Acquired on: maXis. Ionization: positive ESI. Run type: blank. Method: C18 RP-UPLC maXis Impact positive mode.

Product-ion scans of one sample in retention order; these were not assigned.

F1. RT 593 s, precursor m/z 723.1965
MZ         RA
79.066     6
87.045     20
99.081     21
108.086    17
115.076    14
117.091    59
157.122    22
166.129    5
175.133    32
233.173    13
234.175    4
291.217    5
337.107    5
351.226    7
438.285    10
467.305    5
467.811    4
554.366    4
554.877    4
679.461    5
719.494    67
719.995    100
720.177    5
720.496    34
720.998    10
721.504    5

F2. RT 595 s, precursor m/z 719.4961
MZ         RA
81.030     1
87.045     2
99.082     3
101.096    2
108.086    1
115.076    4
117.090    8
157.122    9
175.133    5
176.136    1
206.137    2
215.168    1
233.174    3
322.203    1
331.233    1
337.099    1
389.250    2
409.266    2
438.793    2
447.291    1
467.315    2
496.324    1
525.340    1
563.375    1
621.416    1
717.159    2
717.476    2
719.496    100

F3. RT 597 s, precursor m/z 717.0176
MZ         RA
99.080     39
115.076    26
117.091    31
157.121    100
158.126    22
177.117    12
206.141    23
215.164    43
233.176    16
255.160    12
273.210    12
331.202    12
337.098    15
353.231    14
371.247    21
380.246    13
389.247    18
409.276    25
429.278    18
438.293    12
447.295    14
467.312    22
505.337    13
525.358    14
563.378    18
680.461    12
714.503    12

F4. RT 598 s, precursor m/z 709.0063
MZ         RA
81.033     3
99.081     17
101.096    5
108.085    4
115.074    5
117.090    7
157.121    57
158.126    6
159.138    4
175.132    5
177.117    5
206.142    3
215.162    11
233.175    6
255.156    3
273.201    3
295.185    4
337.105    3
353.231    6
365.136    100
366.142    21
367.137    4
371.238    9
411.275    3
427.274    2
429.280    7
439.378    3
469.312    3
487.328    8
527.361    3
528.361    2
545.360    3
546.363    2
563.385    3
585.398    4
707.480    2

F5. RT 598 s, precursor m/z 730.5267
MZ         RA
81.033     16
87.045     52
99.081     43
101.097    11
108.086    93
115.075    60
117.091    95
118.095    11
137.107    71
157.122    54
166.127    39
175.132    100
177.118    11
186.123    28
195.149    17
195.806    10
215.145    28
233.174    67
234.177    15
244.165    12
255.158    13
291.218    22
331.207    14
337.106    24
389.250    32
429.283    13
447.290    30
487.325    12
505.333    35
506.344    12
563.378    36
564.385    10
621.424    25
622.413    11
679.460    31
680.468    10

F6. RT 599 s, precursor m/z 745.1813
MZ         RA
99.081     2
115.076    2
117.091    6
157.121    2
175.132    4
186.122    3
233.173    2
313.200    2
337.103    2
351.225    2
371.244    2
380.248    3
380.747    2
389.255    5
409.266    5
409.771    2
438.290    8
438.791    4
447.291    4
467.308    6
467.814    2
496.332    7
496.831    3
505.336    3
525.354    5
525.847    2
554.373    4
554.875    2
563.376    3
583.393    3
612.419    1
621.418    3
679.463    5
737.502    6
738.505    2
745.181    100

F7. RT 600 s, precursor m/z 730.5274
MZ         RA
81.031     14
87.044     32
99.081     40
108.086    85
115.075    45
117.091    100
137.107    63
157.121    47
159.137    8
166.127    46
175.133    66
176.135    12
186.124    17
195.150    23
215.161    11
224.168    10
233.174    50
244.167    9
255.160    10
291.215    25
313.196    10
331.209    18
337.107    8
389.251    29
429.283    14
447.290    30
487.334    11
505.334    27
506.335    9
545.364    9
563.376    34
564.374    9
621.422    37
622.419    13
679.460    30
680.468    9

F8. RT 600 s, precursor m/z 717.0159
MZ         RA
81.032     8
99.080     18
157.123    100
158.126    9
175.133    12
206.138    11
215.160    9
216.165    9
273.206    8
337.104    12
371.240    11
409.761    12
429.279    14
467.308    12

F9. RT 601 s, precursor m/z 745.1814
MZ         RA
99.081     1
117.091    6
157.103    3
157.120    2
175.132    4
186.123    2
233.173    3
313.200    2
331.210    2
351.224    3
380.247    5
380.747    2
389.251    4
409.269    6
409.770    3
438.286    8
438.790    3
447.293    4
467.310    6
467.810    3
496.329    4
496.832    3
505.337    4
525.353    5
525.853    2
554.373    4
554.870    2
563.374    3
583.393    2
621.420    3
622.427    2
679.460    4
680.463    2
737.504    4
738.509    2
745.183    100

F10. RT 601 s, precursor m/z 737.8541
MZ         RA
99.080     30
115.076    33
117.092    84
157.105    26
157.121    36
175.132    62
186.124    52
215.146    23
233.174    37
313.198    43
331.211    23
351.227    33
380.247    77
389.251    67
409.268    76
409.770    39
438.287    100
438.792    50
447.292    71
448.301    23
467.308    88
467.812    44
496.330    98
496.831    33
505.335    59
506.340    24
525.353    56
525.857    50
554.373    42
554.876    34
563.373    38
564.378    23
583.390    41
612.418    32
621.417    49
679.463    36

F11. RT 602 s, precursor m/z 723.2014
MZ         RA
79.066     5
87.045     18
88.049     2
97.065     5
99.080     13
101.057    3
101.094    3
108.086    14
115.076    15
117.091    50
118.094    4
137.107    7
157.121    11
166.128    3
175.132    27
176.136    4
233.173    20
234.175    3
337.103    3
367.264    3
407.301    3
438.290    3
719.404    2
719.495    53
719.713    3
719.996    100
720.413    3
720.499    51
720.996    16
721.492    6

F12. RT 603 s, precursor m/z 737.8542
MZ         RA
99.081     27
115.077    26
117.090    69
157.105    39
157.122    50
175.132    54
186.124    58
215.146    33
233.172    39
273.191    19
313.196    28
351.227    37
351.728    20
371.240    28
380.245    59
389.252    59
409.266    87
409.767    35
438.287    100
438.789    52
447.292    70
467.310    86
467.811    42
496.329    73
496.835    50
497.337    25
505.337    65
525.353    63
525.853    40
554.371    45
554.875    33
563.375    55
583.396    26
621.420    40
679.463    46
680.466    20

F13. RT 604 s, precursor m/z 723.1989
MZ         RA
81.071     5
87.045     30
99.081     33
101.096    9
108.086    31
115.074    27
117.091    100
118.094    5
157.122    34
158.124    5
159.138    11
175.132    62
176.136    4
233.173    19
251.187    8
291.217    11
349.257    5
367.269    6
719.494    29
719.998    42
720.498    14
720.998    7
721.488    10

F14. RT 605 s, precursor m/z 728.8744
MZ         RA
81.031     15
87.044     34
99.081     25
108.086    73
115.076    48
117.090    100
137.106    59
157.122    44
166.127    33
175.133    74
176.137    9
177.118    12
186.123    24
195.147    21
206.139    11
233.174    46
234.180    9
273.188    9
291.214    12
313.199    11
371.240    12
389.251    26
429.283    15
447.293    39
487.331    9
503.322    9
505.340    31
563.378    25
621.419    31
622.423    9
661.449    9
679.461    20
680.462    8
725.492    9
725.836    20
726.170    20

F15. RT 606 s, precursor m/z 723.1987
MZ         RA
59.052     6
79.066     3
87.045     25
97.067     5
99.081     25
101.095    5
108.086    27
115.076    39
117.091    100
118.093    4
137.107    6
157.122    30
159.136    5
166.127    9
173.115    4
175.132    62
176.134    8
233.176    25
251.187    4
291.215    6
309.224    5
337.102    5
719.499    9
719.999    14
720.496    6
721.469    6

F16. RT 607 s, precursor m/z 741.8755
MZ         RA
99.082     24
117.091    69
157.122    65
175.133    54
186.123    45
233.175    26
313.200    51
331.208    24
351.226    31
380.249    58
380.746    29
389.252    69
409.269    81
409.769    36
438.289    100
438.791    67
447.293    72
467.307    87
467.809    54
468.312    29
496.331    94
496.835    49
497.327    23
505.335    55
525.353    57
525.855    50
526.365    26
554.373    55
554.876    40
563.373    39
583.396    25
612.417    28
621.417    31
679.460    59
737.496    66
738.509    28

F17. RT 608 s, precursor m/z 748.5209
MZ         RA
117.092    3
157.122    5
175.131    2
744.846    59
745.182    100
745.517    88
745.849    39
746.185    20
746.519    6
746.853    2
748.516    43

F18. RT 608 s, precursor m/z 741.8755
MZ         RA
99.081     29
115.076    21
117.091    51
157.121    53
175.132    60
186.123    42
233.174    24
313.198    33
351.227    22
371.241    24
380.245    47
380.746    21
389.252    55
409.268    90
409.767    48
410.276    22
438.290    96
438.793    64
439.295    29
447.292    49
467.310    100
467.814    51
468.313    40
496.332    88
496.831    54
505.335    42
525.354    45
525.852    36
526.359    27
554.375    42
563.374    45
583.392    31
621.421    46
679.463    45
737.501    49
738.507    25

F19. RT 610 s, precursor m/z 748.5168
MZ         RA
157.121    4
744.847    57
745.181    100
745.517    75
745.851    38
746.183    16
746.521    6
748.516    55

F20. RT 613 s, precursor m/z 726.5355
MZ         RA
79.067     9
87.045     34
97.066     5
99.081     35
101.094    6
108.086    54
115.075    40
116.080    7
117.091    100
118.091    9
137.105    25
157.122    51
158.125    7
166.128    17
173.118    6
175.132    85
176.137    10
186.123    15
195.147    7
215.156    5
233.174    37
234.175    8
291.216    7
331.215    7
349.260    5
367.265    5
389.249    15
429.282    5
447.294    11
487.323    6
505.330    12
563.372    8
603.408    5
621.421    12
679.462    13
680.464    5

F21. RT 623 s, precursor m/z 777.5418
MZ         RA
157.122    9
177.120    2
371.245    2
774.867    3
777.535    100

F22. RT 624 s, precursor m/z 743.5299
MZ         RA
87.045     18
99.081     25
108.087    23
115.075    27
117.092    100
157.104    38
175.132    51
186.123    26
215.146    29
232.113    39
233.173    44
313.199    24
337.104    17
380.244    29
389.249    39
409.268    56
409.771    36
438.288    56
447.291    46
467.308    53
467.805    20
496.330    59
496.832    28
505.336    47
525.349    28
525.856    35
554.373    32
554.879    20
555.378    20
563.381    43
583.896    21
603.411    18
621.413    37
679.463    51
737.500    31
738.510    18

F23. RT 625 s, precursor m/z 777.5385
MZ         RA
215.162    6
774.843    5
775.186    5
775.868    5
777.538    100

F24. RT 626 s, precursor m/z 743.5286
MZ         RA
99.080     32
115.074    41
117.091    81
157.122    41
175.086    22
175.134    78
186.123    54
203.092    41
233.176    53
255.157    26
351.223    44
371.243    32
380.251    67
380.744    27
389.250    56
409.270    58
409.769    28
437.284    24
438.292    100
447.293    68
467.310    81
467.810    53
496.330    53
496.835    23
505.343    38
525.352    54
554.371    27
563.372    34
564.382    24
583.391    50
583.905    24
621.418    57
679.459    40
680.466    24
737.506    37
738.511    32

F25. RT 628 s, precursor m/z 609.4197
MZ         RA
233.175    6
351.226    6
609.416    100

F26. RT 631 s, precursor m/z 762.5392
MZ         RA
87.044     33
99.080     61
115.076    39
117.092    100
174.068    32
175.131    47
186.122    42
203.092    41
233.172    54
244.165    26
261.132    30
290.153    27
313.197    49
351.224    44
380.246    28
389.253    36
409.264    62
409.767    48
438.288    65
438.789    55
447.294    71
467.313    41
467.810    32
496.334    64
505.334    63
525.360    28
525.860    43
554.376    27
563.379    56
583.400    52
612.416    31
621.413    35
679.458    61
737.505    62
760.515    30

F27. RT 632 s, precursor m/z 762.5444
MZ         RA
99.081     62
115.074    41
117.091    56
157.123    45
175.131    88
203.092    35
233.170    45
244.162    42
261.132    36
380.244    55
380.743    52
389.245    45
408.266    35
409.267    55
409.771    40
429.288    37
438.290    64
438.799    42
447.292    82
467.309    62
467.817    42
495.342    41
496.333    100
496.829    42
505.332    32
525.354    57
525.847    44
554.860    29
563.379    35
583.897    48
612.413    43
621.413    52
622.426    37
679.451    46
737.485    37
738.510    31

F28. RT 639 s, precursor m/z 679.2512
MZ         RA
288.881    2
337.105    48
338.108    12
365.136    100
366.139    18
367.145    2

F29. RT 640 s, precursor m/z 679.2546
MZ         RA
337.105    43
338.105    7
365.135    100
366.139    15
367.144    2

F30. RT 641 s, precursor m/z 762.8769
MZ         RA
99.082     36
117.090    80
157.122    44
174.069    29
175.133    52
186.126    40
203.092    41
215.147    31
232.117    43
313.198    36
351.225    32
380.246    77
380.749    27
389.250    72
409.267    65
409.772    55
438.289    53
438.790    37
447.296    73
467.312    100
467.809    40
496.336    70
496.832    31
505.333    55
525.350    52
554.373    39
554.876    45
563.375    44
564.382    32
583.391    30
583.895    27
612.421    40
621.420    37
679.460    68
737.513    54
738.506    27

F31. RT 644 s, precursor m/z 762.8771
MZ         RA
99.081     42
108.086    24
115.074    24
117.092    72
157.120    48
174.070    26
175.132    71
186.124    48
215.145    30
233.110    32
233.175    48
261.132    27
262.134    23
291.220    25
313.197    37
331.209    23
380.242    26
389.250    58
409.270    52
438.287    63
438.791    61
447.296    72
467.308    100
467.813    41
496.332    65
496.838    40
505.335    49
525.353    45
525.852    47
554.377    38
554.873    28
563.378    50
583.900    24
621.424    39
679.465    64
737.501    62

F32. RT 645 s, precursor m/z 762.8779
MZ         RA
99.081     42
115.075    41
117.091    93
157.121    48
174.073    35
175.132    48
186.125    42
203.092    60
215.145    39
232.115    33
233.174    44
261.136    51
331.214    30
351.223    48
371.237    30
380.249    50
389.252    57
409.268    61
409.771    32
438.288    77
438.790    32
447.290    100
467.312    74
467.813    67
496.331    71
496.827    34
505.339    62
525.353    38
554.370    42
563.379    66
583.397    35
612.424    27
621.415    74
679.461    68
737.494    57
738.503    37

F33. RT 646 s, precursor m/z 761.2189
MZ         RA
99.080     32
115.076    26
117.091    70
157.123    38
175.133    58
186.122    26
232.113    28
233.174    24
313.195    23
371.238    27
380.243    39
380.747    23
389.252    48
408.253    20
409.266    54
409.770    36
438.288    100
438.792    46
447.292    78
467.312    71
467.807    48
468.317    38
496.332    74
496.836    37
505.335    32
525.350    49
525.848    45
554.375    42
554.880    38
563.384    27
583.394    35
612.914    26
621.417    38
679.460    43
737.506    45
738.503    29

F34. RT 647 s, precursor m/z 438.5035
MZ         RA
436.273    4
438.503    100

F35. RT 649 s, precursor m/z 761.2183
MZ         RA
115.075    33
117.090    98
155.080    25
157.120    44
175.133    68
186.123    50
233.173    30
261.135    27
313.199    24
351.222    29
380.247    38
380.749    35
389.255    33
409.268    60
409.763    52
438.290    100
438.792    54
439.291    27
447.294    78
467.311    75
467.816    42
496.328    87
496.831    33
505.336    36
525.354    55
525.854    42
554.370    39
554.875    32
563.380    39
564.381    27
583.400    42
583.897    24
584.395    32
621.422    49
679.460    54
737.509    55

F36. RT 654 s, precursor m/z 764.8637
MZ         RA
99.080     8
117.092    12
157.105    9
174.070    6
175.132    10
186.124    7
215.146    6
273.186    9
351.228    6
380.244    9
380.746    6
389.253    10
409.267    15
409.771    6
438.291    16
438.789    6
447.289    17
448.296    7
466.302    5
467.311    16
467.812    8
496.330    15
496.834    10
505.337    7
525.354    12
525.854    6
545.368    5
554.374    7
563.382    8
583.389    6
583.902    7
621.423    15
679.459    10
737.501    12
738.506    6
764.865    100

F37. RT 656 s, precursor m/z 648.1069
MZ         RA
117.091    5
337.105    100
338.109    17
351.222    4
380.242    5
389.249    7
409.273    6
447.296    4
496.335    5
621.409    4
622.417    4
648.111    69

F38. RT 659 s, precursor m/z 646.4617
MZ         RA
115.964    11
117.091    16
203.095    11
337.102    100
389.248    14
409.263    17
438.287    18
447.299    25
448.298    11
505.323    11
621.419    15

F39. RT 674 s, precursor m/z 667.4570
MZ         RA
99.081     9
117.090    9
175.132    11
233.174    7
337.108    5
342.225    6
389.252    7
438.284    5
438.794    7
467.311    5
496.340    9
505.343    7
525.361    6
554.375    7
563.374    9
621.416    9
667.457    100

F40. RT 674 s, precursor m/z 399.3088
MZ         RA
115.964    13
116.971    3
117.957    4
133.974    3
395.967    2
397.296    2
399.308    100
